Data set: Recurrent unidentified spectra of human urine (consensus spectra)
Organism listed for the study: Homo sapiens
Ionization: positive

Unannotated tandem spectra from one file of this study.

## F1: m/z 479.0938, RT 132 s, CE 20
# m/z	height
213.018	0.16
231.029	0.23
268.998	0.10
275.019	0.51
287.008	0.10
293.029	0.12
299.008	0.18
317.019	0.12
329.017	0.44
347.030	0.20
359.029	0.23
389.051	1.00
407.062	0.12
419.062	0.15

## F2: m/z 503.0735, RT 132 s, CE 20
# m/z	height
178.225	0.16
281.053	0.09
283.050	0.12
297.029	0.56
299.009	0.19
299.062	0.28
301.061	0.10
309.030	0.09
315.039	0.14
327.039	1.00
341.019	0.09
359.029	0.70
377.042	0.09
473.062	0.31

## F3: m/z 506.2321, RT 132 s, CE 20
# m/z	height
148.112	0.09
166.122	1.00
167.126	0.06

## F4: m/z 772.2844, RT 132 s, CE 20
# m/z	height
66.913	0.06
178.227	0.09
185.104	0.05
212.937	0.05
264.976	0.11
272.138	0.05
314.939	0.05
374.668	0.06
480.155	0.06
539.796	0.05
626.226	0.28
682.235	0.05
731.721	0.07
772.284	1.00

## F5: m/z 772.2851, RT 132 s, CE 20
# m/z	height
74.001	0.05
157.823	0.05
204.086	0.05
264.976	0.06
402.304	0.05
408.235	0.05
471.264	0.05
480.158	0.05
550.295	0.05
564.514	0.05
594.660	0.05
626.227	0.28
760.417	0.07
772.284	1.00

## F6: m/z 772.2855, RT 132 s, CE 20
# m/z	height
167.031	0.06
171.862	0.05
186.049	0.04
300.733	0.04
444.759	0.04
480.158	0.17
494.706	0.04
534.178	0.05
543.048	0.05
576.375	0.05
626.228	0.38
736.509	0.04
760.843	0.05
772.285	1.00

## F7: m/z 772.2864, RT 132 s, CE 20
# m/z	height
163.206	0.03
190.185	0.03
204.087	0.04
264.976	0.04
363.962	0.03
431.211	0.03
480.160	0.04
534.179	0.04
604.133	0.03
621.208	0.03
626.225	0.25
662.162	0.03
726.923	0.03
772.284	1.00

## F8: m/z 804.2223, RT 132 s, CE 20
# m/z	height
178.228	0.05
309.028	0.12
420.059	0.10
512.107	1.00
658.166	0.08

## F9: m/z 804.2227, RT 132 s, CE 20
# m/z	height
76.950	0.04
88.929	0.05
128.094	0.05
264.977	0.06
276.018	0.05
309.028	0.11
394.328	0.05
399.721	0.05
420.060	0.11
512.107	1.00
564.812	0.05
587.194	0.04
658.168	0.12
682.002	0.04

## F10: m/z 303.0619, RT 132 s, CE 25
# m/z	height
157.018	0.07
169.117	0.04
175.028	0.19
193.015	0.10
199.039	0.47
201.008	0.25
217.050	1.00
218.010	0.05
219.018	0.10
235.061	0.14
236.021	0.08
243.029	0.29
257.227	0.04
261.040	0.06

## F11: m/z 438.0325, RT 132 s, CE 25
# m/z	height
188.984	0.07
218.010	0.12
218.995	0.08
231.989	1.00
243.989	0.19
250.000	0.50
261.988	0.11
262.001	0.36
267.978	0.07
273.988	0.09
280.010	0.17
289.984	0.08
347.989	0.36
377.999	0.09

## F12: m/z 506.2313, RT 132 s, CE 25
# m/z	height
148.111	0.19
166.122	1.00
167.126	0.05

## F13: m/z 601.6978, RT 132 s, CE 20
# m/z	height
217.119	0.13
274.092	0.14
292.102	0.15
375.124	0.13
379.042	0.04
382.022	0.04
456.150	1.00
456.652	0.29
601.700	0.05

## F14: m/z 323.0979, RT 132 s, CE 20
# m/z	height
173.044	1.00

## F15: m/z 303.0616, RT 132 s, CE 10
# m/z	height
217.050	0.06
243.029	1.00
261.040	0.21
262.000	0.08
280.010	0.05

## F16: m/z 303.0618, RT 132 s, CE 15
# m/z	height
199.039	0.14
217.050	0.33
235.061	0.05
236.020	0.06
243.029	1.00
261.040	0.21
262.000	0.05

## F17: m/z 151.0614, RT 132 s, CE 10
# m/z	height
151.061	1.00

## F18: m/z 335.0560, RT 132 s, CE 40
# m/z	height
149.024	0.05
158.056	0.10
159.060	0.09
166.018	0.25
175.028	0.05
184.029	0.17
191.013	0.17
209.024	1.00
227.034	0.16
291.066	0.31
309.076	0.05

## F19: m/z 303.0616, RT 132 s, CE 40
# m/z	height
56.965	0.04
116.997	0.04
131.999	0.06
139.007	0.04
157.018	0.39
175.028	1.00
193.015	0.04
193.039	0.24
199.040	0.12
201.008	0.12
217.050	0.24
219.018	0.04

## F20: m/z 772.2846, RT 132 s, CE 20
# m/z	height
67.100	0.05
103.126	0.04
169.088	0.04
184.036	0.04
203.989	0.04
265.771	0.04
342.961	0.04
378.264	0.04
473.075	0.05
480.157	0.06
534.178	0.06
626.225	0.22
638.797	0.04
772.284	1.00

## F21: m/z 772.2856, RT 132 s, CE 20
# m/z	height
86.868	0.05
88.068	0.05
106.080	0.05
242.257	0.05
264.977	0.07
343.290	0.05
409.667	0.05
436.137	0.05
463.258	0.05
534.183	0.06
626.227	0.26
637.728	0.05
708.716	0.06
772.285	1.00

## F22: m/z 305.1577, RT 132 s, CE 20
# m/z	height
168.063	0.01
259.243	0.01
305.158	1.00

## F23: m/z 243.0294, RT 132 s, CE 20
# m/z	height
157.018	0.23
175.028	0.67
193.039	0.23
199.040	0.34
201.008	0.38
217.016	0.05
217.050	1.00
219.018	0.20
225.087	0.12
235.061	0.21
243.030	0.06

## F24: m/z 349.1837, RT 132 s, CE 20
# m/z	height
349.184	1.00

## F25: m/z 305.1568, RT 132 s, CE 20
# m/z	height
70.065	0.02
114.066	0.02
202.001	0.01
217.148	0.01
259.242	0.01
305.157	1.00

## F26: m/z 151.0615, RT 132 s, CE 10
# m/z	height
151.062	1.00

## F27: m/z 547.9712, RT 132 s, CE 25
# m/z	height
96.044	0.09
118.026	0.92
197.983	1.00
199.021	0.07
213.063	0.04
373.037	0.04

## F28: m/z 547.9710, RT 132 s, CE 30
# m/z	height
96.044	0.09
118.025	1.00
197.982	0.70
199.020	0.07
213.063	0.08

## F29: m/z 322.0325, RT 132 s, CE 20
# m/z	height
134.984	0.09
145.050	0.09
146.053	0.08
152.995	0.04
175.004	0.09
177.990	0.16
193.015	0.32
196.000	0.07
218.010	0.40
218.994	0.05
236.021	1.00
262.000	0.49
280.010	0.33

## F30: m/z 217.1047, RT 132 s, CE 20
# m/z	height
74.097	0.01
116.071	0.01
217.105	1.00
